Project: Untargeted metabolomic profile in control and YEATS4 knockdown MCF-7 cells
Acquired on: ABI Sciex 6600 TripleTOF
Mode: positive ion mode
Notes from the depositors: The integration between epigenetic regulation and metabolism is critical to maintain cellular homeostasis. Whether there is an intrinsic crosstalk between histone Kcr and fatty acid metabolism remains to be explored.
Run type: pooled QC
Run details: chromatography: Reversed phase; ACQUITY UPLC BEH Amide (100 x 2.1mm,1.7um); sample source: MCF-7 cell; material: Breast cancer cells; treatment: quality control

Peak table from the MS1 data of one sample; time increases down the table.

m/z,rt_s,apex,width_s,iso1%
1104.599,303,1.9e3,4,-
642.723,303,1.9e3,6,-
711.682,303,1.9e3,5,-
739.711,303,1.9e3,3,-
760.676,303,1.9e3,4,-
591.750,303,1.8e3,4,-
748.641,303,1.8e3,7,-
592.738,303,1.7e3,3,-
862.748,303,1.7e3,3,-
662.695,303,1.7e3,5,-
902.687,303,1.7e3,4,-
650.672,303,1.7e3,7,-
659.720,303,1.7e3,4,-
1070.605,303,1.7e3,7,-
690.720,303,1.7e3,4,-
1164.624,303,1.7e3,5,-
561.739,303,1.6e3,3,-
593.730,303,1.5e3,5,-
1106.589,303,1.5e3,3,-
278.961,303,1.5e3,9,-
1102.615,303,1.5e3,4,-
486.855,304,8.6e3,4,-
180.877,304,7.6e3,7,-
294.940,304,5.2e3,12,-
810.652,304,5.1e3,7,33
624.774,304,3.6e3,4,-
238.921,304,2.9e3,4,-
566.729,304,2.8e3,7,-
910.617,304,2.8e3,7,-
632.788,304,2.4e3,6,-
709.700,304,1.9e3,4,-
692.704,304,1.9e3,5,-
807.684,304,1.8e3,4,-
844.632,304,1.6e3,7,-
664.709,304,1.6e3,3,-
562.727,304,1.5e3,4,-
634.768,304,1.5e3,7,-
663.676,304,1.5e3,7,-
758.691,304,1.5e3,6,-
791.282,305,1.4e4,2,-
